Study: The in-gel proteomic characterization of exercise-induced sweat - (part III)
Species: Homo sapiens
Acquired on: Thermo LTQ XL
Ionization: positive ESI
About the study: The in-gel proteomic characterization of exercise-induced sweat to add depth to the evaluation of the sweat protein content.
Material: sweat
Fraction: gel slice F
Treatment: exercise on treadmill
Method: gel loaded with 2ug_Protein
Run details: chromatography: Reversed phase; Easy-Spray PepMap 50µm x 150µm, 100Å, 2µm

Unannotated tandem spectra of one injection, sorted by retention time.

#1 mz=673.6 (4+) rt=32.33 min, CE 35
No.|mz|intensity
1|628.7|206
2|637.3|337
3|641.1|396
4|645.1|217
5|646.2|290
6|647.6|241
7|649.1|294
8|655.0|227
9|655.7|454
10|656.5|236
11|657.9|189
12|660.7|739
13|662.4|589
14|664.9|691
15|764.5|203
16|769.9|289
17|788.4|297
18|797.3|298
19|803.0|580
20|820.5|290
21|824.8|194
22|826.2|999
23|827.1|249
24|830.2|344
25|831.7|334
26|832.5|239
27|836.5|577
28|849.4|247
29|853.8|365
30|854.9|671
31|855.8|249
32|859.4|533
33|860.1|430
34|863.3|312
35|864.6|350
36|865.3|616

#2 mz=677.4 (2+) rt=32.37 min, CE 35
No.|mz|intensity
1|365.2|92
2|415.3|76
3|461.5|144
4|480.3|208
5|503.8|120
6|504.7|73
7|517.9|191
8|552.5|75
9|554.9|179
10|561.4|121
11|562.4|74
12|563.9|667
13|566.3|141
14|575.4|999
15|579.4|284
16|604.8|97
17|610.0|348
18|613.4|113
19|618.9|497
20|627.9|122
21|654.6|115
22|658.5|87
23|659.6|360
24|667.9|160
25|668.6|334
26|707.4|82
27|775.6|97
28|804.6|90
29|822.5|147
30|874.6|200
31|921.6|386
32|922.6|70
33|989.6|245
34|1034.7|393
35|1126.7|95
36|1149.6|100

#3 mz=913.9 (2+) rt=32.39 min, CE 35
No.|mz|intensity
1|447.4|52
2|472.5|67
3|665.4|39
4|700.5|55
5|704.5|41
6|722.4|325
7|774.4|48
8|791.4|143
9|792.5|44
10|799.3|40
11|809.5|999
12|810.7|43
13|869.7|47
14|877.6|58
15|882.7|40
16|887.3|299
17|891.2|73
18|894.1|40
19|895.5|266
20|896.2|354
21|898.3|45
22|900.1|46
23|904.2|65
24|982.6|63
25|1000.4|417
26|1018.3|175
27|1035.6|68
28|1069.4|46
29|1087.4|85
30|1105.5|44
31|1126.5|37
32|1144.6|40
33|1352.5|38
34|1353.5|39
35|1362.3|40
36|1397.7|59

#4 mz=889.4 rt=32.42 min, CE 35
No.|mz|intensity
1|283.3|99
2|301.2|999
3|426.2|72
4|464.3|164
5|561.3|86
6|589.3|69
7|611.5|741
8|725.4|60
9|807.2|56
10|810.4|79
11|816.4|140
12|817.1|80
13|825.4|86
14|827.0|48
15|840.9|38
16|845.3|55
17|849.2|41
18|852.2|51
19|853.6|63
20|854.6|60
21|855.9|101
22|856.7|104
23|859.3|60
24|861.2|68
25|862.5|74
26|865.0|45
27|866.6|54
28|868.3|95
29|870.4|134
30|871.3|523
31|872.1|293
32|872.9|42
33|873.9|57
34|876.9|81
35|877.7|49
36|879.4|51

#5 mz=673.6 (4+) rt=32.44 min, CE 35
No.|mz|intensity
1|636.7|232
2|637.5|357
3|641.9|583
4|645.5|292
5|649.3|326
6|654.0|234
7|655.3|377
8|656.3|509
9|658.3|488
10|660.7|405
11|661.6|287
12|662.6|405
13|664.8|825
14|665.6|309
15|764.4|555
16|770.0|439
17|787.5|263
18|788.4|343
19|796.9|303
20|803.0|999
21|822.7|257
22|825.4|253
23|826.1|662
24|826.9|945
25|830.2|401
26|832.1|530
27|835.9|385
28|836.6|770
29|848.6|226
30|849.5|278
31|854.4|610
32|855.3|341
33|859.8|741
34|863.6|462
35|865.0|499
36|865.7|298

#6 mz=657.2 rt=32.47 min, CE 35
No.|mz|intensity
1|204.1|392
2|274.2|136
3|292.3|49
4|366.1|999
5|519.9|51
6|542.4|42
7|575.7|52
8|577.3|84
9|581.1|78
10|583.4|83
11|584.6|42
12|592.6|67
13|593.4|107
14|594.4|48
15|602.3|107
16|610.7|82
17|611.3|116
18|612.1|53
19|613.2|79
20|620.8|77
21|621.8|88
22|625.0|46
23|626.1|48
24|628.2|85
25|629.3|61
26|630.3|57
27|637.2|60
28|638.5|316
29|639.4|328
30|640.4|46
31|642.2|78
32|644.8|72
33|645.8|56
34|646.9|55
35|647.6|590
36|648.5|166

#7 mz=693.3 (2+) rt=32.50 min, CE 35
No.|mz|intensity
1|210.0|81
2|285.0|52
3|301.2|489
4|408.1|48
5|426.1|89
6|446.5|54
7|464.3|163
8|479.0|49
9|480.2|91
10|497.3|485
11|564.1|46
12|611.3|200
13|628.8|46
14|648.4|54
15|660.1|150
16|661.1|50
17|670.5|60
18|674.5|190
19|675.5|227
20|677.5|67
21|681.4|62
22|683.5|118
23|684.2|78
24|726.5|389
25|775.3|145
26|807.2|46
27|889.5|714
28|904.4|48
29|922.3|159
30|960.5|999
31|961.6|60
32|1057.2|56
33|1067.4|100
34|1068.4|78
35|1085.4|661
36|1176.6|282

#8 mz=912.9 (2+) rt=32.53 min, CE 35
No.|mz|intensity
1|428.3|508
2|472.4|154
3|499.5|190
4|571.4|62
5|700.4|83
6|772.5|54
7|799.7|62
8|838.5|57
9|863.0|165
10|864.0|82
11|876.8|57
12|880.8|133
13|881.9|118
14|885.0|97
15|886.2|70
16|890.3|72
17|893.9|115
18|894.9|416
19|895.8|131
20|897.1|56
21|899.3|58
22|903.2|209
23|1057.7|58
24|1213.4|59
25|1239.5|68
26|1253.6|55
27|1326.5|280
28|1352.4|87
29|1353.5|78
30|1379.6|118
31|1380.6|116
32|1397.5|999
33|1511.7|54
34|1552.7|65
35|1607.6|175
36|1678.6|86

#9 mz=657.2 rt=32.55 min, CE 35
No.|mz|intensity
1|204.0|314
2|274.1|169
3|291.9|107
4|301.2|56
5|366.1|999
6|484.5|52
7|577.4|98
8|581.9|57
9|583.2|60
10|591.2|54
11|593.5|167
12|594.4|67
13|595.5|88
14|599.3|98
15|601.9|69
16|602.6|74
17|603.5|107
18|605.3|57
19|610.8|194
20|611.9|90
21|612.6|53
22|613.5|57
23|620.5|85
24|621.2|77
25|623.9|51
26|624.8|97
27|627.6|61
28|629.9|66
29|630.7|65
30|637.4|79
31|638.5|313
32|639.4|615
33|644.4|71
34|645.8|112
35|647.6|603
36|648.5|336

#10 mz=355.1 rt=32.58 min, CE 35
No.|mz|intensity
1|267.0|999
2|269.1|11
3|285.0|144
4|311.2|11
5|336.4|33
6|337.2|73
7|338.3|12
8|339.2|38

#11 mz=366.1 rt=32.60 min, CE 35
No.|mz|intensity
1|126.1|43
2|138.0|999
3|144.1|27
4|168.0|693
5|186.0|228
6|197.2|10
7|202.9|12
8|204.0|832
9|217.0|33
10|219.1|15
11|248.1|12
12|250.1|12
13|251.3|19
14|252.1|14
15|260.2|11
16|279.1|14
17|293.1|22
18|294.2|24
19|302.0|11
20|305.1|12
21|306.1|12
22|307.0|22
23|308.0|12
24|319.2|13
25|320.1|40
26|322.0|71
27|323.1|24
28|325.1|15
29|329.8|21
30|337.1|142
31|338.2|36
32|346.0|20
33|347.3|117
34|348.1|222
35|349.1|43
36|357.1|37

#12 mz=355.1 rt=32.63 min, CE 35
No.|mz|intensity
1|267.0|999
2|269.1|12
3|284.8|145
4|327.0|20
5|336.5|50
6|337.2|66
7|338.3|19
8|339.1|38

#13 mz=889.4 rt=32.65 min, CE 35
No.|mz|intensity
1|283.3|139
2|301.2|999
3|376.1|50
4|426.2|81
5|464.4|189
6|543.4|65
7|561.3|112
8|589.3|46
9|611.4|822
10|686.5|47
11|725.4|55
12|787.3|53
13|810.5|48
14|816.3|96
15|817.2|77
16|824.4|65
17|825.8|49
18|830.1|43
19|843.5|49
20|845.4|49
21|848.7|48
22|851.7|79
23|852.6|54
24|853.5|71
25|855.5|46
26|860.3|94
27|861.5|46
28|867.2|63
29|868.2|60
30|870.7|445
31|871.7|841
32|873.9|54
33|876.6|64
34|877.6|88
35|879.5|48
36|880.1|50

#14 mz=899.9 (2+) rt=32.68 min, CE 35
No.|mz|intensity
1|447.3|79
2|676.6|106
3|694.5|316
4|763.3|158
5|777.1|85
6|780.9|98
7|781.6|759
8|785.9|106
9|817.8|88
10|836.1|100
11|838.3|111
12|845.7|127
13|855.4|97
14|858.5|106
15|859.5|85
16|867.4|126
17|868.2|135
18|871.7|129
19|873.1|158
20|876.6|180
21|877.8|186
22|878.6|99
23|881.3|516
24|882.2|999
25|882.9|94
26|883.6|76
27|885.0|125
28|887.4|295
29|890.3|136
30|982.3|76
31|1000.4|423
32|1007.7|113
33|1018.4|264
34|1087.6|96
35|1144.6|85
36|1357.5|106

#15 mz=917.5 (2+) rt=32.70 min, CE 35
No.|mz|intensity
1|622.3|153
2|757.7|160
3|786.3|240
4|787.6|511
5|794.6|200
6|838.9|202
7|851.8|226
8|853.5|136
9|862.2|140
10|871.2|205
11|872.5|160
12|873.6|153
13|876.7|190
14|880.5|138
15|881.5|160
16|884.2|235
17|885.3|324
18|887.1|311
19|889.5|244
20|891.5|158
21|895.6|208
22|896.5|205
23|898.5|347
24|899.3|999
25|900.2|601
26|905.1|413
27|905.9|166
28|943.3|383
29|1014.1|140
30|1030.1|140
31|1030.7|553
32|1111.3|205
33|1143.7|134
34|1220.9|228
35|1258.7|203
36|1477.8|196

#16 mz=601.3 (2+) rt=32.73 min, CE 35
No.|mz|intensity
1|214.1|271
2|241.9|419
3|301.2|506
4|312.6|64
5|313.2|301
6|382.4|87
7|447.5|87
8|448.3|82
9|464.4|170
10|465.4|66
11|476.3|65
12|487.1|65
13|543.8|76
14|555.1|72
15|570.5|65
16|579.8|95
17|582.5|176
18|583.3|437
19|584.3|85
20|585.3|86
21|586.0|62
22|588.5|116
23|589.4|74
24|591.4|668
25|592.4|330
26|726.4|283
27|727.5|74
28|738.2|264
29|739.3|90
30|873.4|101
31|889.4|534
32|890.5|195
33|901.3|403
34|902.3|120
35|960.4|999
36|961.6|363

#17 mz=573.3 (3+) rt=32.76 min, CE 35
No.|mz|intensity
1|299.1|139
2|300.1|12
3|327.0|61
4|408.4|18
5|502.3|11
6|519.3|14
7|520.6|24
8|537.3|60
9|554.2|14
10|555.2|51
11|557.4|89
12|558.0|30
13|564.1|21
14|605.3|17
15|614.9|46
16|615.6|18
17|650.4|16
18|687.7|36
19|696.6|999
20|778.0|68
21|778.6|34
22|928.6|10

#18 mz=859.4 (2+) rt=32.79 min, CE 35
No.|mz|intensity
1|299.2|337
2|327.1|243
3|408.3|201
4|519.4|149
5|537.4|317
6|557.5|271
7|605.1|164
8|650.4|117
9|687.6|194
10|696.6|999
11|778.3|353
12|813.4|375
13|814.6|149
14|840.6|293
15|841.6|379
16|842.3|150
17|850.3|130
18|905.5|334
19|928.5|458
20|1056.6|123
21|1068.5|112
22|1096.6|123
23|1113.6|625
24|1114.6|285
25|1181.4|347
26|1182.7|177
27|1228.5|484
28|1229.7|199
29|1310.6|398
30|1311.7|252
31|1373.7|111
32|1391.6|440
33|1392.7|182
34|1457.8|196
35|1571.9|138
36|1572.8|107

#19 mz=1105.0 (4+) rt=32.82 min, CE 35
No.|mz|intensity
1|366.2|105
2|933.2|110
3|943.5|153
4|1009.0|163
5|1040.9|110
6|1048.2|107
7|1050.9|120
8|1054.4|118
9|1069.3|262
10|1074.7|130
11|1083.6|125
12|1086.6|202
13|1087.5|501
14|1088.5|191
15|1135.1|234
16|1200.7|111
17|1208.3|235
18|1222.0|166
19|1230.7|117
20|1248.5|106
21|1254.1|429
22|1254.8|181
23|1297.2|145
24|1376.0|999
25|1376.9|170
26|1390.8|106
27|1463.9|103
28|1471.7|348
29|1479.8|333
30|1552.8|356
31|1553.4|162
32|1654.3|132
33|1662.2|104
34|1735.3|124
35|1736.1|198
36|1880.9|122

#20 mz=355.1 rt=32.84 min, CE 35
No.|mz|intensity
1|267.0|999
2|269.3|11
3|284.2|16
4|284.9|126
5|311.1|10
6|327.3|12
7|336.3|35
8|337.1|80
9|338.2|11
10|339.1|43

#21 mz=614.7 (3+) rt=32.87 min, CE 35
No.|mz|intensity
1|403.8|109
2|475.3|101
3|500.8|142
4|520.4|96
5|537.2|104
6|542.8|166
7|547.6|137
8|551.2|89
9|554.2|83
10|557.6|452
11|565.3|165
12|571.2|149
13|576.9|103
14|579.3|175
15|586.3|95
16|588.1|87
17|593.1|189
18|596.3|999
19|597.3|602
20|601.7|158
21|605.6|711
22|606.4|185
23|638.7|110
24|663.5|500
25|664.2|143
26|699.4|130
27|729.0|132
28|771.9|100
29|772.8|210
30|801.4|94
31|815.0|96
32|815.6|363
33|829.5|543
34|830.2|205
35|928.1|112
36|928.8|130

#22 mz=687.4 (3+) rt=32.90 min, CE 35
No.|mz|intensity
1|385.3|37
2|395.2|47
3|413.2|62
4|440.4|128
5|526.3|44
6|527.4|221
7|528.3|40
8|550.3|55
9|583.3|97
10|621.1|146
11|640.5|51
12|650.1|87
13|653.6|89
14|702.1|49
15|727.5|78
16|739.5|120
17|740.2|81
18|758.9|83
19|759.7|44
20|768.1|859
21|768.7|419
22|784.6|229
23|785.6|80
24|815.5|38
25|816.2|41
26|824.8|999
27|825.7|107
28|874.1|161
29|874.7|183
30|897.8|35
31|930.5|72
32|931.3|80
33|943.8|36
34|974.8|46
35|1163.7|78
36|1164.7|47

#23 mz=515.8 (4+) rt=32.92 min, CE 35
No.|mz|intensity
1|173.1|21
2|201.0|39
3|264.2|16
4|296.1|22
5|385.3|16
6|392.9|33
7|395.1|23
8|413.2|46
9|440.3|47
10|465.9|25
11|484.9|27
12|493.6|39
13|496.0|17
14|498.2|15
15|506.6|90
16|527.3|86
17|528.2|15
18|544.2|23
19|549.6|20
20|550.3|537
21|577.2|17
22|583.3|386
23|615.1|28
24|620.5|25
25|621.1|999
26|622.5|18
27|643.8|36
28|644.4|28
29|647.4|16
30|650.1|534
31|652.9|59
32|653.6|95
33|702.0|17
34|768.2|88
35|784.5|29
36|824.8|91

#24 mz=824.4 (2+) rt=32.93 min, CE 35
No.|mz|intensity
1|440.2|81
2|480.3|88
3|527.4|176
4|549.3|50
5|567.3|77
6|640.5|66
7|644.8|283
8|653.5|310
9|654.3|77
10|662.4|115
11|680.4|159
12|727.4|140
13|730.7|72
14|733.4|136
15|751.4|274
16|768.2|49
17|784.6|999
18|785.7|184
19|793.6|150
20|805.8|76
21|806.8|565
22|815.6|197
23|846.5|153
24|864.5|353
25|865.5|90
26|897.6|457
27|898.6|97
28|921.5|79
29|968.5|515
30|969.7|151
31|1081.7|211
32|1082.8|54
33|1103.6|72
34|1121.7|55
35|1168.8|270
36|1169.8|62

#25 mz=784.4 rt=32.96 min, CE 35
No.|mz|intensity
1|353.1|43
2|383.2|46
3|423.3|44
4|440.5|43
5|493.5|42
6|497.4|53
7|503.3|42
8|510.4|62
9|511.4|109
10|521.3|217
11|527.3|43
12|539.3|329
13|564.5|57
14|574.3|48
15|582.3|156
16|591.6|47
17|592.5|360
18|610.3|651
19|627.4|96
20|628.3|114
21|640.5|58
22|706.4|160
23|719.5|72
24|722.5|47
25|724.4|390
26|732.4|44
27|736.5|76
28|748.6|103
29|749.5|235
30|750.6|68
31|754.5|219
32|762.5|75
33|765.9|226
34|766.5|999
35|767.5|731
36|775.0|115

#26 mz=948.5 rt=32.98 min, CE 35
No.|mz|intensity
1|328.2|49
2|345.3|15
3|392.2|14
4|419.4|10
5|441.4|30
6|446.2|12
7|458.2|23
8|463.2|18
9|491.2|60
10|530.1|15
11|546.3|15
12|559.3|12
13|604.4|84
14|621.5|31
15|643.3|13
16|661.4|39
17|720.5|35
18|815.6|17
19|816.6|12
20|833.6|999
21|869.7|16
22|887.7|24
23|906.6|17
24|912.6|13
25|929.9|20
26|930.7|118
27|931.7|168

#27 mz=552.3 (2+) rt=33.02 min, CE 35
No.|mz|intensity
1|187.1|164
2|215.1|117
3|272.2|101
4|357.2|148
5|360.3|15
6|367.1|57
7|381.1|14
8|385.2|261
9|445.4|21
10|452.4|15
11|453.4|12
12|470.2|38
13|478.3|229
14|479.6|32
15|480.3|168
16|498.3|278
17|513.3|11
18|521.4|63
19|531.4|51
20|533.4|29
21|534.4|37
22|535.3|12
23|537.4|67
24|542.4|14
25|543.4|40
26|606.4|855
27|607.5|57
28|608.4|86
29|626.4|87
30|719.4|999
31|720.5|62
32|832.5|43
33|870.4|12
34|889.6|860
35|890.6|59
36|957.6|20

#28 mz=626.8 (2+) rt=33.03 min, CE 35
No.|mz|intensity
1|187.2|28
2|204.0|18
3|265.1|144
4|276.0|23
5|293.1|160
6|301.2|312
7|304.2|82
8|319.2|44
9|364.1|108
10|464.3|151
11|527.2|122
12|587.8|70
13|590.4|17
14|603.2|19
15|608.4|109
16|609.3|38
17|611.3|128
18|618.0|34
19|642.2|57
20|711.3|17
21|726.4|326
22|728.4|21
23|771.4|19
24|787.4|18
25|789.3|141
26|874.3|25
27|889.5|492
28|890.4|19
29|891.5|19
30|934.4|55
31|949.8|18
32|952.3|407
33|960.5|999
34|961.6|35
35|962.6|31
36|1049.4|28

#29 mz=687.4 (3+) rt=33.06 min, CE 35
No.|mz|intensity
1|296.1|38
2|385.2|37
3|395.1|41
4|413.1|76
5|440.4|136
6|526.3|47
7|527.3|239
8|528.3|42
9|550.2|46
10|583.3|84
11|621.0|199
12|640.4|59
13|649.9|97
14|653.7|76
15|675.9|37
16|702.1|45
17|711.1|42
18|727.5|61
19|739.5|88
20|740.1|88
21|759.2|89
22|768.0|803
23|768.7|455
24|784.5|245
25|785.6|57
26|815.7|90
27|824.8|999
28|825.6|88
29|874.3|319
30|897.5|48
31|930.5|54
32|931.3|69
33|974.3|42
34|1163.7|96
35|1164.7|40
36|1276.7|45

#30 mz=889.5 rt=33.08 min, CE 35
No.|mz|intensity
1|301.2|97
2|332.1|69
3|350.2|39
4|373.3|19
5|381.2|32
6|384.2|31
7|391.3|14
8|412.2|29
9|415.3|16
10|442.2|43
11|460.3|150
12|464.4|18
13|478.3|999
14|481.2|23
15|531.3|23
16|543.3|45
17|549.3|72
18|588.4|16
19|606.4|303
20|611.3|96
21|612.3|23
22|615.4|18
23|628.5|26
24|630.5|30
25|638.5|36
26|656.5|53
27|701.4|21
28|715.6|32
29|719.5|257
30|725.4|61
31|743.5|60
32|853.7|16
33|854.5|42
34|870.7|35
35|871.6|150
36|879.9|25

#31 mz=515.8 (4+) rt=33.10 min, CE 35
No.|mz|intensity
1|201.1|45
2|296.2|21
3|385.3|23
4|392.8|29
5|413.2|52
6|436.1|22
7|440.2|69
8|449.4|24
9|466.0|25
10|484.7|29
11|485.7|23
12|487.4|22
13|493.6|44
14|497.2|45
15|498.2|54
16|506.0|42
17|506.7|119
18|527.4|97
19|528.4|21
20|544.2|29
21|550.2|577
22|583.3|369
23|614.9|35
24|621.0|999
25|622.3|24
26|623.3|20
27|644.0|61
28|650.0|448
29|651.0|21
30|653.5|175
31|681.0|21
32|702.2|19
33|768.2|96
34|784.4|25
35|824.5|38
36|825.2|65

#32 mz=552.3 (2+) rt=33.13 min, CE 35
No.|mz|intensity
1|187.1|155
2|215.1|114
3|234.1|12
4|272.1|117
5|339.2|12
6|357.2|142
7|360.4|18
8|367.2|71
9|385.2|227
10|445.3|22
11|470.3|45
12|478.3|234
13|479.6|27
14|480.3|184
15|488.3|13
16|498.2|282
17|513.4|14
18|521.3|60
19|531.3|64
20|533.5|46
21|534.5|57
22|535.7|15
23|537.5|71
24|542.3|22
25|543.3|42
26|606.4|856
27|607.4|32
28|608.4|100
29|626.4|90
30|719.5|999
31|720.5|46
32|832.7|34
33|870.5|14
34|889.5|856
35|890.6|52
36|957.5|20

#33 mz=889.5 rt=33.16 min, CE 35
No.|mz|intensity
1|283.1|22
2|301.2|161
3|332.2|52
4|350.2|25
5|373.0|20
6|381.4|18
7|384.3|26
8|412.2|29
9|442.4|52
10|460.3|126
11|464.2|25
12|478.3|999
13|481.1|21
14|486.4|18
15|543.3|52
16|549.4|59
17|561.3|21
18|588.2|27
19|606.4|311
20|611.3|138
21|612.3|24
22|628.5|25
23|630.3|30
24|638.5|23
25|656.5|50
26|707.5|23
27|715.4|38
28|719.4|261
29|725.4|51
30|743.4|75
31|853.6|23
32|854.6|61
33|870.5|36
34|871.1|32
35|871.7|216
36|879.7|42

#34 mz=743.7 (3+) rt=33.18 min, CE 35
No.|mz|intensity
1|353.1|25
2|371.0|19
3|466.2|37
4|484.3|52
5|582.6|11
6|606.5|14
7|673.2|137
8|680.1|11
9|688.5|11
10|700.3|11
11|707.5|15
12|713.0|10
13|715.5|11
14|721.6|11
15|724.7|15
16|725.6|83
17|726.6|44
18|731.6|14
19|734.7|17
20|829.3|43
21|864.9|20
22|873.7|999
23|909.2|62
24|919.7|27
25|920.3|19
26|943.5|11
27|952.8|207
28|1009.2|400

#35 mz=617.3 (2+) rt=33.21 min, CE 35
No.|mz|intensity
1|204.1|31
2|229.1|34
3|246.2|219
4|274.0|180
5|283.3|31
6|300.2|32
7|301.3|383
8|328.3|25
9|345.2|407
10|446.1|22
11|464.4|166
12|480.3|26
13|508.2|38
14|589.6|22
15|598.5|71
16|599.3|98
17|600.2|71
18|605.2|65
19|607.4|36
20|608.3|437
21|609.0|28
22|655.3|29
23|726.4|215
24|752.5|48
25|759.7|23
26|760.8|35
27|768.4|30
28|770.4|108
29|889.4|561
30|905.4|32
31|915.3|76
32|933.4|322
33|960.4|999
34|961.5|21
35|1073.8|24
36|1087.5|22

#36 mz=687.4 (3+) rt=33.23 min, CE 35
No.|mz|intensity
1|395.1|41
2|413.2|43
3|440.3|87
4|526.5|33
5|527.4|181
6|528.3|38
7|550.3|47
8|582.5|34
9|583.4|46
10|620.7|70
11|621.4|55
12|638.7|37
13|640.5|37
14|650.0|65
15|653.4|44
16|654.1|27
17|667.3|37
18|669.6|60
19|678.3|50
20|702.1|37
21|727.5|68
22|739.7|134
23|758.9|60
24|768.3|999
25|784.6|162
26|785.6|56
27|815.6|35
28|824.6|439
29|825.2|333
30|874.0|135
31|874.8|148
32|930.8|91
33|974.4|37
34|1012.7|52
35|1163.7|70
36|1164.8|30

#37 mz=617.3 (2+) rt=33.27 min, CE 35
No.|mz|intensity
1|229.1|24
2|246.1|259
3|274.0|158
4|283.3|23
5|301.2|494
6|328.1|32
7|345.2|494
8|463.2|26
9|464.3|142
10|480.2|35
11|508.1|63
12|571.6|24
13|582.4|22
14|598.4|65
15|599.4|180
16|600.3|120
17|605.2|47
18|608.3|545
19|609.1|25
20|725.6|24
21|726.4|315
22|752.3|30
23|753.3|35
24|760.6|29
25|768.4|37
26|770.3|112
27|818.1|23
28|842.1|20
29|889.4|594
30|905.3|30
31|915.4|64
32|916.3|21
33|933.3|377
34|959.9|64
35|960.5|999
36|1030.5|26

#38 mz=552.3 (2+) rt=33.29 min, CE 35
No.|mz|intensity
1|187.1|160
2|215.0|104
3|272.3|99
4|357.1|154
5|360.4|16
6|367.3|66
7|381.3|16
8|385.2|233
9|423.9|13
10|453.2|25
11|470.3|53
12|478.4|245
13|480.2|211
14|481.3|14
15|488.2|16
16|498.3|269
17|501.8|16
18|521.4|48
19|531.4|73
20|533.3|46
21|534.2|125
22|535.3|24
23|537.3|85
24|542.5|53
25|543.4|62
26|606.4|851
27|607.4|60
28|608.4|90
29|626.4|96
30|719.5|999
31|720.6|73
32|832.5|44
33|870.6|19
34|889.6|814
35|890.6|94
36|957.5|20

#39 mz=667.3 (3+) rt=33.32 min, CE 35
No.|mz|intensity
1|314.1|111
2|409.2|625
3|410.3|71
4|418.5|65
5|427.2|822
6|427.9|177
7|494.9|58
8|508.9|76
9|522.3|77
10|553.2|68
11|565.5|194
12|609.4|215
13|613.8|149
14|634.1|67
15|649.2|80
16|650.2|77
17|655.6|466
18|657.9|109
19|658.6|88
20|687.5|61
21|715.5|74
22|722.1|97
23|756.5|111
24|778.4|189
25|779.0|63
26|793.6|76
27|817.1|83
28|823.6|107
29|853.5|855
30|854.5|253
31|904.6|136
32|1016.5|507
33|1017.5|160
34|1129.5|999
35|1130.6|372
36|1442.6|94

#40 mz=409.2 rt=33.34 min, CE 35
No.|mz|intensity
1|130.2|20
2|157.0|39
3|158.1|68
4|166.1|11
5|175.1|999
6|217.1|70
7|219.2|19
8|235.0|414
9|252.1|57
10|253.2|12
11|254.2|18
12|255.3|19
13|262.1|68
14|277.2|14
15|278.2|24
16|294.2|18
17|295.1|20
18|304.2|80
19|305.2|15
20|312.2|37
21|322.1|651
22|331.2|53
23|347.1|11
24|349.2|70
25|356.2|36
26|357.3|11
27|362.3|10
28|364.7|22
29|373.2|276
30|374.2|80
31|375.3|32
32|380.3|11
33|381.3|13
34|390.6|136
35|391.3|498
36|392.3|265
